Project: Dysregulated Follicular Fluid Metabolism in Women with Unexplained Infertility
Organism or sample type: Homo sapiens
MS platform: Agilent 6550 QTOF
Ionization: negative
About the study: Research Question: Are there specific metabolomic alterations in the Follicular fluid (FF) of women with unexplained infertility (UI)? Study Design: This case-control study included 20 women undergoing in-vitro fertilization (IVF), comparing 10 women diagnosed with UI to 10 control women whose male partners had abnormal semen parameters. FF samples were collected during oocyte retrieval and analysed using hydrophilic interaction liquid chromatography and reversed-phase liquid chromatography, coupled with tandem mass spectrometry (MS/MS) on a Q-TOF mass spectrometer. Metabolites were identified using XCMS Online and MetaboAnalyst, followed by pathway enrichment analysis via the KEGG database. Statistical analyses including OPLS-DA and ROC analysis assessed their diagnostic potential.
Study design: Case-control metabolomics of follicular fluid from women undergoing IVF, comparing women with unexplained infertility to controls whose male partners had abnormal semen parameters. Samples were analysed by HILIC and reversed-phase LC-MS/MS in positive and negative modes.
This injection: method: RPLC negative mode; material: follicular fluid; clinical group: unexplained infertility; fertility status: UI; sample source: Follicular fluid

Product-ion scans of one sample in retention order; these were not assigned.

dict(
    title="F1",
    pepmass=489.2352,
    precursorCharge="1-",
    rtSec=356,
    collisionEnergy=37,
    ions=[(110.982,4),(112.979,3),(131.038,4),(133.043,9),(143.042,100),(144.044,8),(162.837,4),(177.030,45),(177.988,3),(178.033,11),(276.982,4),(288.996,3)]
)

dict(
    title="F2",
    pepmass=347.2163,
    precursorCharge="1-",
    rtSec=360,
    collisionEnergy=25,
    ions=[(116.993,5),(146.847,5),(147.077,5),(178.042,8),(178.988,5),(224.002,5),(232.971,5),(240.987,9),(243.987,6),(260.988,5),(261.049,6),(268.988,5),(269.134,6),(269.156,6),(271.166,12),(271.189,6),(275.047,6),(280.939,5),(284.990,6),(285.180,8),(290.957,5),(292.897,4),(301.210,14),(302.184,5),(304.011,6),(326.974,6),(328.982,6),(347.216,100)]
)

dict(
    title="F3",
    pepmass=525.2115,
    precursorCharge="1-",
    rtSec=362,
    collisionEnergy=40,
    ions=[(133.039,7),(143.042,100),(144.047,14),(177.029,58),(178.032,6),(232.933,4)]
)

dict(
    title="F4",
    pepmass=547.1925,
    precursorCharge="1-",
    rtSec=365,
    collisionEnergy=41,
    ions=[(120.011,5),(133.042,6),(143.042,100),(144.042,6),(176.980,3),(177.029,63),(177.999,6),(178.030,5),(347.205,4)]
)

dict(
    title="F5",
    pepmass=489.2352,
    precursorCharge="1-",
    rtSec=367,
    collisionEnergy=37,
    ions=[(102.064,4),(113.057,4),(120.009,14),(121.008,3),(131.040,5),(133.041,6),(134.039,3),(141.881,4),(143.042,100),(144.047,9),(162.835,4),(177.028,36),(245.998,3),(278.984,3),(312.202,3),(347.202,4)]
)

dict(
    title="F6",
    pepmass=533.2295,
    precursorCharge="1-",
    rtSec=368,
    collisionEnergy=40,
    ions=[(119.047,71),(128.983,96),(156.987,56),(161.021,48),(170.968,78),(178.996,82),(179.032,53),(191.005,68),(213.014,48),(214.949,72),(230.089,95),(236.962,57),(241.025,55),(244.998,58),(265.075,76),(269.035,69),(280.971,100),(283.081,80),(308.014,49),(318.977,85),(322.986,52),(324.986,51),(329.023,49),(330.958,59),(350.984,67),(362.910,53),(371.987,63),(420.983,54)]
)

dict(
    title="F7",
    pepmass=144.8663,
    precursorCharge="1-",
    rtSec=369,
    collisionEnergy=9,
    ions=[(116.990,22),(118.027,17),(144.865,100)]
)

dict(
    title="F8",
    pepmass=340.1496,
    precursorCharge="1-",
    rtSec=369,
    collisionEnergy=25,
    ions=[(108.966,12),(112.975,10),(121.019,8),(196.984,7),(207.001,8),(216.080,7),(216.986,7),(224.046,23),(226.862,9),(230.987,10),(234.992,9),(252.027,9),(253.105,9),(254.976,8),(267.061,14),(278.862,10),(282.105,17),(287.831,10),(301.002,11),(302.964,8),(310.068,39),(310.104,100),(311.099,17),(320.980,11),(322.960,7),(325.082,8),(325.126,66),(326.130,11)]
)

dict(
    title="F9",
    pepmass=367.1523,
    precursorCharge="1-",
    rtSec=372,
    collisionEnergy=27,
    ions=[(116.978,8),(142.994,6),(154.974,7),(158.985,6),(166.907,6),(168.133,7),(192.983,10),(204.980,6),(216.984,16),(222.984,10),(238.027,9),(240.985,9),(242.975,8),(242.997,6),(243.172,6),(244.955,9),(262.988,7),(266.980,6),(279.980,8),(302.981,6),(304.974,11),(304.996,7),(306.976,9),(327.987,7),(328.979,7),(330.995,6),(340.969,9),(367.151,100)]
)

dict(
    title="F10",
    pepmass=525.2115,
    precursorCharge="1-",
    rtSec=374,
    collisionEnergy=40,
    ions=[(131.036,4),(143.042,100),(144.046,7),(177.030,55),(178.032,5),(347.201,7)]
)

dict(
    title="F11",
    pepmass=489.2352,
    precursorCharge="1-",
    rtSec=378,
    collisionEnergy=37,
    ions=[(100.045,8),(112.987,3),(120.008,13),(131.044,3),(134.039,4),(143.042,100),(144.040,7),(149.059,4),(160.840,12),(177.029,37),(177.967,6),(178.949,3),(243.058,5),(249.004,3),(261.007,3),(316.941,5),(347.190,11),(348.202,5)]
)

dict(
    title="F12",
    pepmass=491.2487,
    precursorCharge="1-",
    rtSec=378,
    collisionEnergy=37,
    ions=[(109.017,4),(120.009,8),(143.043,100),(149.053,6),(162.809,4),(162.839,5),(179.026,8),(179.961,3),(224.988,3),(245.011,3),(264.969,3),(276.981,4),(281.017,3),(284.995,7),(287.014,3),(289.006,4),(291.022,3),(291.058,4),(306.996,3),(326.956,4),(332.944,5),(340.947,3),(340.977,3),(342.981,3),(347.198,38),(348.203,14),(354.961,3),(448.135,5)]
)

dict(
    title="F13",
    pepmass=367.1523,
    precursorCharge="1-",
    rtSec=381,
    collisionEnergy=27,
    ions=[(115.035,3),(149.094,9),(156.962,10),(162.838,5),(168.979,4),(178.992,5),(196.876,2),(221.984,4),(222.966,3),(232.980,5),(234.996,2),(242.982,4),(245.840,3),(255.979,6),(259.985,4),(264.978,5),(278.962,8),(280.965,3),(288.802,4),(292.902,3),(308.970,4),(322.983,3),(326.946,6),(328.966,9),(330.951,5),(340.039,3),(348.979,7),(367.153,100)]
)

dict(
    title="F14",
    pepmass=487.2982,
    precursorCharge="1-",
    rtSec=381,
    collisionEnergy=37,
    ions=[(100.052,5),(118.990,3),(120.010,9),(123.875,4),(125.844,6),(133.038,11),(140.994,3),(143.042,100),(144.047,5),(160.837,13),(177.030,44),(177.954,6),(177.967,5),(240.987,8),(298.129,4),(302.981,5),(306.982,5),(332.981,4),(342.975,6),(344.987,3),(347.201,7)]
)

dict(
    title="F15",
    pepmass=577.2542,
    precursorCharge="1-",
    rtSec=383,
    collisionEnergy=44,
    ions=[(108.045,30),(112.980,100),(118.991,36),(131.864,25),(136.024,24),(162.803,26),(165.122,30),(169.009,26),(205.002,46),(206.966,27),(226.914,32),(226.982,46),(245.030,43),(278.071,28),(278.957,31),(278.975,24),(293.001,30),(301.988,48),(303.126,27),(308.961,30),(350.977,37),(368.117,37),(370.002,24),(402.007,36),(403.106,25),(408.963,32),(432.093,26),(464.956,25)]
)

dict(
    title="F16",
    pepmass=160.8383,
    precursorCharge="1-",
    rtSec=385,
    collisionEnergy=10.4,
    ions=[(115.888,36),(116.925,26),(121.004,9),(125.867,15),(140.983,8),(142.908,20),(160.837,100)]
)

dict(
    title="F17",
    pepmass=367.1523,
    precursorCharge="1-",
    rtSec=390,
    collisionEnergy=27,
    ions=[(118.979,3),(130.967,2),(132.882,3),(135.080,6),(142.987,4),(193.156,3),(212.983,4),(248.994,4),(250.961,1),(253.958,2),(254.953,2),(266.995,2),(268.953,3),(276.977,3),(283.000,2),(287.156,3),(287.989,4),(290.980,3),(304.978,4),(306.982,2),(308.988,1),(328.975,8),(328.997,2),(340.065,2),(348.932,4),(348.982,7),(350.977,2),(367.152,100)]
)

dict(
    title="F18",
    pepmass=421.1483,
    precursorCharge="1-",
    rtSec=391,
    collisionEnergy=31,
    ions=[(122.029,34),(155.094,38),(176.033,24),(180.989,38),(250.962,45),(257.014,36),(260.993,29),(264.965,29),(266.973,24),(276.984,42),(278.978,81),(281.076,25),(290.981,51),(295.956,25),(296.987,33),(297.973,37),(303.978,26),(306.969,41),(308.913,30),(312.986,25),(316.971,28),(318.977,27),(324.980,27),(353.087,31),(360.989,30),(362.990,26),(367.149,100),(380.969,51)]
)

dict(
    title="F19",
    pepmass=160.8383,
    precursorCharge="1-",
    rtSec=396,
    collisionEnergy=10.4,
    ions=[(118.016,6),(119.009,9),(143.863,32),(160.838,100)]
)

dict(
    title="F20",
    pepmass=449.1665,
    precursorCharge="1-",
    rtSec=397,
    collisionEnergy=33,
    ions=[(112.983,42),(117.913,38),(146.975,74),(178.989,48),(210.167,34),(240.983,89),(260.991,58),(266.976,41),(269.997,33),(271.003,40),(278.978,33),(284.986,70),(287.008,35),(291.177,32),(294.957,40),(300.967,36),(304.997,53),(306.971,100),(308.969,33),(314.961,42),(322.986,40),(325.005,56),(328.977,39),(340.977,51),(348.964,33),(362.990,42),(373.272,39),(390.974,42)]
)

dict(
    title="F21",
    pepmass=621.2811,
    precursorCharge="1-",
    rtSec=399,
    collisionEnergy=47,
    ions=[(101.036,25),(104.955,29),(122.983,66),(125.016,55),(128.012,38),(128.031,58),(133.060,33),(143.042,68),(168.088,25),(169.011,74),(171.040,56),(181.058,49),(198.016,35),(199.921,53),(214.975,62),(214.993,38),(216.989,59),(235.004,31),(241.038,50),(284.989,33),(290.939,46),(308.179,46),(322.999,50),(338.980,28),(348.200,59),(398.099,72),(399.004,37),(466.130,100)]
)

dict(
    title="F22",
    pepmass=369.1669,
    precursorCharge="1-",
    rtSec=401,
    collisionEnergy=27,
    ions=[(134.979,3),(144.990,3),(157.082,3),(160.982,3),(188.828,3),(206.980,5),(207.094,3),(216.950,3),(216.987,3),(241.005,3),(254.980,3),(256.986,3),(260.987,3),(266.981,4),(267.084,3),(276.988,3),(282.998,4),(287.989,3),(292.981,3),(296.968,3),(304.978,4),(306.964,3),(308.927,5),(310.991,3),(332.953,3),(334.196,3),(348.984,4),(369.166,100)]
)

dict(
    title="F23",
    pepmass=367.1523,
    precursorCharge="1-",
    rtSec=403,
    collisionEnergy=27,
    ions=[(109.028,3),(111.007,6),(120.988,2),(123.077,2),(130.892,3),(130.984,3),(162.831,4),(163.093,2),(243.987,2),(244.981,3),(254.980,2),(266.990,5),(269.007,3),(270.981,6),(278.996,2),(287.103,2),(290.979,2),(291.004,6),(306.964,3),(308.002,3),(308.969,2),(310.961,4),(326.977,4),(328.915,3),(330.976,1),(339.006,2),(350.886,3),(367.153,100)]
)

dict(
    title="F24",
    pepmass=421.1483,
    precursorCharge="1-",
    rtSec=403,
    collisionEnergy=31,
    ions=[(146.979,18),(162.999,22),(164.826,25),(186.997,23),(187.016,23),(204.987,20),(228.996,28),(254.120,23),(278.979,24),(279.979,27),(290.980,44),(294.981,26),(296.992,21),(302.966,45),(306.996,23),(314.965,41),(314.978,38),(316.950,26),(316.979,25),(318.937,28),(318.994,23),(336.980,25),(340.984,18),(360.983,31),(367.085,21),(367.153,100),(380.995,18),(382.960,18)]
)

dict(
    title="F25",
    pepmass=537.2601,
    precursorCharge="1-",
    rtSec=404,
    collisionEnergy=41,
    ions=[(127.867,48),(129.942,43),(130.989,45),(146.860,100),(211.010,58),(211.975,35),(216.986,36),(219.037,36),(224.064,47),(226.952,38),(232.986,41),(236.973,43),(238.182,41),(255.228,75),(258.989,45),(260.988,48),(276.979,36),(282.996,40),(296.987,56),(309.001,36),(314.020,47),(331.972,39),(334.983,41),(354.994,71),(357.063,44),(416.970,45),(451.983,38),(493.124,53)]
)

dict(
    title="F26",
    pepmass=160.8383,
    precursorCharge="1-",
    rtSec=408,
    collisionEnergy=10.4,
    ions=[(118.899,21),(119.008,33),(125.929,13),(142.991,12),(143.858,30),(145.974,15),(160.837,100)]
)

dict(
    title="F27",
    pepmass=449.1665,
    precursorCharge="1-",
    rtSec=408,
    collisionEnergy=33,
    ions=[(116.990,43),(117.091,85),(160.830,56),(190.988,57),(204.982,54),(216.986,50),(229.004,78),(232.971,46),(233.000,58),(244.962,52),(256.949,44),(266.966,46),(266.998,100),(278.975,95),(284.914,49),(284.989,49),(288.979,49),(290.981,42),(292.980,42),(304.971,99),(304.999,53),(314.989,47),(316.971,65),(318.943,74),(326.975,87),(329.018,67),(340.978,57),(352.983,52)]
)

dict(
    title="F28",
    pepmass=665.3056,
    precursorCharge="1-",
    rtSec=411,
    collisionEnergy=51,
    ions=[(109.987,46),(118.971,42),(124.002,82),(125.019,76),(126.896,72),(130.992,29),(132.888,61),(137.018,56),(243.005,33),(250.938,51),(253.039,60),(256.099,33),(262.965,29),(270.002,47),(296.971,54),(301.065,72),(338.023,59),(354.030,64),(378.117,41),(382.042,86),(387.079,57),(388.005,100),(408.220,55),(461.059,43),(463.131,35),(496.961,41),(501.950,42),(553.135,40)]
)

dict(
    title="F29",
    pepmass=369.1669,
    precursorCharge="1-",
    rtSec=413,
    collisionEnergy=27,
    ions=[(101.924,2),(144.867,3),(151.037,2),(156.987,2),(183.816,2),(193.006,2),(198.985,1),(204.985,3),(205.159,1),(236.968,1),(244.982,2),(255.019,1),(263.027,2),(278.981,2),(280.873,2),(284.967,2),(285.007,2),(289.006,2),(290.980,2),(291.000,1),(302.976,1),(304.954,1),(304.972,2),(309.176,2),(328.983,1),(352.054,1),(353.133,3),(369.167,100)]
)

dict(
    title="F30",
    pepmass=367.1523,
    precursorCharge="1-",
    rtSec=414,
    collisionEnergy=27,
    ions=[(146.983,3),(152.147,2),(158.834,4),(162.835,1),(162.871,1),(165.050,4),(169.990,5),(170.962,2),(170.981,4),(212.013,1),(240.979,2),(242.982,3),(260.993,4),(264.979,2),(270.977,1),(279.989,1),(283.973,2),(297.941,3),(307.000,3),(324.239,2),(326.922,1),(326.977,4),(328.972,4),(339.113,1),(340.918,2),(348.980,2),(350.990,4),(367.154,100)]
)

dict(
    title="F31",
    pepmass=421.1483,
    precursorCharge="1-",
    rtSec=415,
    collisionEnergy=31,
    ions=[(113.015,20),(122.934,30),(144.848,33),(161.000,22),(166.993,24),(216.960,19),(228.991,29),(242.982,25),(254.984,31),(256.977,55),(266.979,22),(269.001,45),(271.979,20),(278.980,100),(290.956,31),(290.979,24),(296.999,22),(298.990,24),(312.990,42),(314.982,37),(316.976,25),(321.980,23),(334.986,22),(336.010,26),(340.961,20),(344.038,21),(354.975,25),(367.154,84)]
)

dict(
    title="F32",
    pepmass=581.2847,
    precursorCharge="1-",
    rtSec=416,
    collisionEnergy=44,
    ions=[(100.029,63),(128.022,46),(128.889,48),(162.826,56),(171.013,46),(179.802,56),(223.023,54),(232.973,79),(237.987,52),(269.018,48),(272.995,90),(274.976,100),(277.027,50),(286.956,58),(295.950,71),(316.226,53),(316.974,76),(323.012,67),(325.986,52),(331.008,80),(350.993,58),(357.965,52),(360.917,58),(360.943,60),(371.987,76),(399.920,47),(423.061,47),(471.336,60)]
)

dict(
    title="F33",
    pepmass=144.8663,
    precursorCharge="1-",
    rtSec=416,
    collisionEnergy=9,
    ions=[(100.941,12),(102.032,15),(104.955,14),(144.866,100)]
)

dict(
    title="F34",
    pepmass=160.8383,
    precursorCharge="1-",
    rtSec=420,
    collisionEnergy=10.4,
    ions=[(118.028,58),(118.978,61),(119.001,22),(142.002,3),(142.991,12),(160.836,100)]
)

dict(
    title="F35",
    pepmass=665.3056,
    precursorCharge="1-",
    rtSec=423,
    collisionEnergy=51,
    ions=[(108.991,47),(151.035,72),(160.832,43),(164.831,48),(180.947,23),(185.967,20),(196.996,39),(199.007,59),(246.998,19),(255.004,62),(270.975,26),(299.175,100),(312.991,77),(318.981,39),(358.967,53),(360.982,24),(363.132,35),(367.949,26),(369.008,19),(374.956,30),(380.912,26),(384.962,27),(389.989,27),(422.964,23),(425.191,29),(432.963,48),(440.979,56),(588.174,36)]
)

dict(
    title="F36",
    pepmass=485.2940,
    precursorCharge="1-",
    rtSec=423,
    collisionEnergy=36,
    ions=[(112.983,40),(128.992,54),(133.020,41),(143.040,42),(152.049,38),(184.951,58),(199.047,37),(240.946,52),(248.989,45),(256.996,43),(272.992,38),(290.983,40),(301.007,39),(301.208,39),(302.979,100),(306.976,46),(316.977,60),(318.970,55),(322.947,40),(322.985,65),(324.981,42),(332.955,37),(340.977,44),(342.993,39),(358.981,45),(367.149,45),(369.164,78),(408.969,38)]
)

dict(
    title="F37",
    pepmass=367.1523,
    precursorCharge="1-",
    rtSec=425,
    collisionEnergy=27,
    ions=[(159.951,5),(169.006,3),(189.017,7),(196.973,6),(202.984,3),(210.991,4),(220.984,4),(229.133,4),(230.981,4),(258.992,4),(270.996,5),(278.950,8),(278.983,7),(288.160,3),(290.980,5),(292.184,3),(302.957,5),(302.978,3),(304.984,4),(316.974,4),(325.038,6),(328.972,7),(329.978,5),(330.952,5),(330.970,4),(346.976,7),(348.978,4),(367.151,100)]
)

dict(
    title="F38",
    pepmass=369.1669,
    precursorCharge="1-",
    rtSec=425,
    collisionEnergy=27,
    ions=[(133.825,2),(140.987,4),(152.986,2),(162.981,4),(167.141,2),(172.028,2),(174.979,2),(174.995,2),(225.009,4),(228.963,2),(236.984,2),(248.994,2),(264.985,2),(266.961,2),(266.986,2),(280.871,2),(290.981,6),(292.974,2),(299.977,3),(300.978,2),(306.970,2),(312.996,2),(315.991,2),(328.979,6),(329.016,2),(329.979,3),(352.976,4),(369.167,100)]
)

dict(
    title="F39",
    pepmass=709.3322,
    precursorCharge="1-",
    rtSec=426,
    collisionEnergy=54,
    ions=[(110.020,100),(114.901,31),(134.034,22),(139.047,30),(150.993,27),(162.830,34),(172.862,23),(197.032,36),(198.982,19),(222.975,13),(266.984,33),(269.952,10),(279.985,26),(286.089,15),(289.000,39),(305.970,26),(325.030,47),(327.982,57),(328.978,32),(331.953,33),(395.954,24),(408.968,37),(416.936,61),(423.001,12),(488.221,23),(490.131,10),(516.968,25),(643.187,21)]
)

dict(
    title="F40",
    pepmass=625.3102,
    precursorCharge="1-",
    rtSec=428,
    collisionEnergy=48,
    ions=[(112.982,65),(118.990,89),(131.036,75),(160.926,48),(166.995,61),(169.002,100),(175.038,44),(177.030,55),(185.003,63),(199.007,44),(208.992,60),(230.953,52),(265.002,45),(267.985,50),(280.971,46),(281.019,54),(302.982,74),(306.952,59),(311.010,83),(322.984,78),(328.000,51),(338.859,77),(340.984,74),(345.008,52),(366.041,54),(390.947,85),(390.982,48),(446.993,63)]
)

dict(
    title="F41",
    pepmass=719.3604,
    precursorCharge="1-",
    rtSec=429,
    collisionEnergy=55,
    ions=[(112.927,41),(136.998,62),(146.984,86),(147.983,100),(156.987,55),(164.011,50),(169.006,77),(177.011,41),(179.837,52),(181.834,43),(206.078,49),(249.047,27),(252.983,38),(287.060,30),(300.061,33),(304.954,26),(309.029,40),(311.943,41),(325.168,33),(329.056,56),(349.087,28),(437.167,55),(441.896,29),(451.330,79),(479.032,26),(502.105,32),(526.009,31),(584.380,36)]
)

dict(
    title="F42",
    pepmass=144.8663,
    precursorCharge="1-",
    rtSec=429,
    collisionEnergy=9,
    ions=[(102.026,27),(118.023,47),(144.866,100)]
)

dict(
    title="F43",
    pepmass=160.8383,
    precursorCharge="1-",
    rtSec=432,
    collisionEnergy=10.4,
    ions=[(116.917,21),(116.991,17),(118.890,20),(118.990,22),(119.001,32),(160.836,100)]
)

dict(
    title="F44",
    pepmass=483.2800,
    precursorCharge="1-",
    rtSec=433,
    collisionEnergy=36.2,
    ions=[(108.988,24),(115.072,31),(146.986,23),(164.978,23),(199.165,37),(199.913,30),(210.996,23),(224.988,27),(240.989,26),(246.999,26),(252.957,26),(266.983,48),(267.986,24),(268.999,27),(272.988,22),(275.044,31),(279.000,28),(283.165,27),(286.983,28),(290.982,100),(291.982,22),(302.972,77),(315.985,23),(318.976,77),(322.989,60),(342.979,31),(369.168,49),(448.285,26)]
)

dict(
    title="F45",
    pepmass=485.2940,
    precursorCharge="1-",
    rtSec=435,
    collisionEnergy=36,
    ions=[(116.993,30),(130.984,34),(170.881,27),(185.178,47),(216.986,24),(260.965,28),(272.988,25),(278.972,30),(290.941,35),(292.938,28),(302.958,40),(302.980,79),(304.978,43),(314.982,45),(316.976,27),(318.976,27),(322.946,39),(322.990,100),(328.984,52),(332.969,26),(338.988,41),(340.980,59),(366.974,32),(368.993,31),(378.971,33),(384.973,25),(406.972,65),(429.045,47)]
)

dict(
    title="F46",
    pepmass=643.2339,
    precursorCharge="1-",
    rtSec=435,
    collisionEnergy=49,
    ions=[(108.983,81),(124.069,60),(146.864,100),(154.991,82),(166.993,77),(170.986,52),(177.026,87),(197.006,92),(203.025,48),(211.046,59),(214.990,55),(243.970,50),(256.139,91),(274.991,88),(294.789,64),(302.980,71),(303.019,85),(306.994,50),(323.994,82),(326.941,55),(334.025,73),(337.028,80),(351.982,58),(356.005,51),(358.992,49),(457.007,79),(477.068,53),(577.208,44)]
)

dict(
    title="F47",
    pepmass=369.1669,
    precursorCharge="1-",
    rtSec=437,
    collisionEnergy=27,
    ions=[(103.909,3),(117.001,3),(190.985,4),(216.984,5),(220.007,2),(228.987,2),(240.032,3),(248.989,3),(252.033,4),(254.992,2),(260.987,3),(264.985,2),(267.001,3),(268.968,3),(282.991,4),(285.013,3),(287.977,2),(290.987,2),(302.945,2),(304.928,2),(310.984,3),(322.977,2),(328.978,3),(331.015,2),(349.986,2),(350.949,2),(355.138,2),(369.168,100)]
)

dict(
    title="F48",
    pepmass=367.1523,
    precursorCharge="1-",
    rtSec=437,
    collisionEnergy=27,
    ions=[(106.990,9),(116.994,13),(145.009,10),(202.991,10),(204.999,7),(222.999,7),(232.982,7),(244.978,11),(252.983,11),(259.959,7),(261.026,9),(266.984,7),(272.997,7),(278.971,7),(280.982,6),(282.973,13),(288.976,6),(302.981,9),(304.980,9),(306.975,6),(308.980,6),(314.125,8),(327.937,8),(327.976,9),(328.935,10),(328.977,31),(340.940,9),(367.152,100)]
)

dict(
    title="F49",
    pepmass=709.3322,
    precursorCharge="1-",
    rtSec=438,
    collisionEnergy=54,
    ions=[(101.030,59),(125.094,36),(136.045,100),(152.986,19),(166.990,92),(191.967,29),(214.011,29),(240.783,27),(247.014,62),(257.009,41),(266.967,28),(281.111,17),(313.009,38),(322.987,31),(332.965,52),(338.039,20),(356.156,22),(369.159,23),(382.085,30),(392.933,40),(400.980,25),(438.997,28),(474.977,16),(485.984,23),(486.961,38),(599.220,22),(616.900,25),(665.947,25)]
)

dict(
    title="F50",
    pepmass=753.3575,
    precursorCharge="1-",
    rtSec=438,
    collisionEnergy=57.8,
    ions=[(142.970,26),(144.842,37),(144.865,31),(146.865,100),(162.828,24),(191.028,48),(221.103,26),(226.987,57),(241.010,20),(245.993,38),(255.024,37),(255.047,29),(258.979,26),(289.972,27),(316.721,29),(335.970,32),(375.088,20),(397.008,38),(402.969,51),(408.918,26),(408.946,51),(417.987,22),(449.978,27),(460.992,26),(461.089,35),(557.040,31),(574.164,23),(620.874,21)]
)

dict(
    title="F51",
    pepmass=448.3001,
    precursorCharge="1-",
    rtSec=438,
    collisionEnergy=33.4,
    ions=[(113.046,4),(115.072,4),(165.086,5),(210.994,9),(240.983,5),(242.968,4),(246.955,5),(263.004,3),(264.982,7),(278.979,9),(284.991,13),(301.201,4),(304.996,4),(310.979,4),(331.221,13),(341.983,4),(342.972,6),(361.001,4),(370.245,4),(370.974,6),(386.300,10),(387.308,12),(389.014,4),(390.932,5),(404.284,4),(404.308,5),(408.106,5),(448.300,100)]
)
